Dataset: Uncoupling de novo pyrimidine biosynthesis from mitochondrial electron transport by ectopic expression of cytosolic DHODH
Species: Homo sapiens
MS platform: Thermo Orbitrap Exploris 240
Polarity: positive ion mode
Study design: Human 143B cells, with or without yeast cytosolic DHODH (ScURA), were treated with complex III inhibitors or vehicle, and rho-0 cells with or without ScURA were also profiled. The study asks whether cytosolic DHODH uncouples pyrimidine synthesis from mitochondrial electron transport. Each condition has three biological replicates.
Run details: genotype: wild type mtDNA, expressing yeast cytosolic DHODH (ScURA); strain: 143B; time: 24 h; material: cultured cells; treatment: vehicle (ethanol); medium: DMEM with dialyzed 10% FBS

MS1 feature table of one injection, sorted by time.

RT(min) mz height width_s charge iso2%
1.35 278.211 2.5e5 21 - -
1.35 209.190 2.4e5 15 - -
1.35 121.065 2.2e5 20 - -
1.35 246.152 2.1e5 8 - -
1.35 367.132 2.1e5 7 - -
1.35 185.154 2.0e5 12 - -
1.35 281.175 2.0e5 14 - -
1.35 256.191 2.0e5 13 - -
1.35 203.107 1.9e5 21 - -
1.35 327.078 1.9e5 19 - -
1.35 225.185 1.8e5 16 - -
1.35 460.293 1.8e5 6 - -
1.35 415.212 1.7e5 18 - -
1.35 328.248 1.6e5 9 - -
1.35 289.274 1.6e5 13 - -
1.35 550.350 1.5e5 12 - -
1.35 332.280 1.5e5 12 - -
1.35 345.185 1.5e5 21 - -
1.35 309.170 1.4e5 8 - -
1.35 269.175 1.4e5 12 - -
1.35 255.195 1.4e5 21 - -
1.35 209.096 1.3e5 9 - -
1.35 325.159 1.3e5 11 - -
1.37 508.376 6.6e5 19 1 -
1.37 282.279 5.7e5 22 - -
1.37 255.159 4.8e5 10 - -
1.37 386.254 3.7e5 16 - -
1.37 398.262 3.3e5 16 - -
1.37 480.309 3.3e5 21 - -
1.37 323.185 3.3e5 16 - -
1.37 314.269 3.2e5 15 - -
1.37 269.211 3.2e5 17 - -
1.37 343.133 3.0e5 21 - -
1.37 312.253 3.0e5 16 - -
1.37 237.148 2.6e5 15 - -
1.37 249.206 2.6e5 11 - -
1.37 327.174 2.6e5 19 - -
1.37 482.324 2.3e5 19 - -
1.37 177.055 2.3e5 11 - -
1.37 283.190 2.3e5 17 - -
1.37 279.232 2.2e5 16 - -
1.37 221.154 1.9e5 16 - -
1.37 191.128 1.9e5 12 - -
1.37 330.264 1.9e5 20 - -
1.37 564.359 1.8e5 12 - -
1.37 292.227 1.8e5 14 - -
1.37 159.065 1.8e5 9 - -
1.37 213.185 1.8e5 12 - -
1.37 568.340 1.8e5 16 - -
1.37 313.159 1.5e5 20 - -
1.37 191.179 1.4e5 15 - -
1.37 229.199 1.4e5 11 - -
1.37 233.190 1.3e5 17 - -
1.37 313.237 1.2e5 8 - -
1.37 284.186 1.2e5 12 - -
1.37 101.052 1.2e5 11 - -
1.37 96.795 1.1e5 10 - -
1.38 434.339 1.1e6 17 1 -
1.38 497.343 7.8e5 19 1 -
1.38 480.345 5.6e5 18 - -
1.38 369.170 5.1e5 14 - -
1.38 281.102 4.7e5 16 - -
1.38 293.175 3.8e5 17 - -
1.38 101.060 3.7e5 13 - -
1.38 311.179 3.6e5 30 - -
1.38 239.164 3.6e5 14 - -
1.38 249.185 3.5e5 20 - -
1.38 466.329 3.4e5 19 - -
1.38 114.037 3.3e5 7 - -
1.38 343.169 3.3e5 20 - -
1.38 316.285 3.2e5 19 - -
1.38 253.180 3.0e5 14 - -
1.38 213.148 2.7e5 15 - -
1.38 278.248 2.6e5 17 - -
1.38 241.180 2.4e5 13 - -
1.38 258.206 2.3e5 10 - -
1.38 207.117 2.3e5 20 - -
1.38 87.044 2.0e5 19 - -
1.38 404.189 2.0e5 14 - -
1.38 404.224 1.9e5 8 - -
1.38 235.154 1.9e5 8 - -
1.38 255.232 1.7e5 20 - -
1.38 286.201 1.7e5 11 - -
1.38 342.264 1.6e5 11 - -
1.38 278.183 1.5e5 14 - -
1.38 223.096 1.4e5 12 - -
1.38 275.258 1.2e5 19 - -
1.38 309.227 1.0e5 8 - -
1.38 502.293 1.0e5 12 - -
1.40 523.359 8.1e5 20 - -
1.40 285.133 7.5e5 21 - -
1.40 191.164 6.8e5 10 - -
1.40 195.138 5.1e5 14 - -
1.40 181.122 4.2e5 14 - -
1.40 200.164 3.9e5 12 - -
1.40 223.169 2.6e5 11 - -
1.40 494.360 2.4e5 21 - -
1.40 246.170 2.4e5 17 - -
1.40 432.324 1.9e5 4 - -
1.40 491.361 1.9e5 14 - -
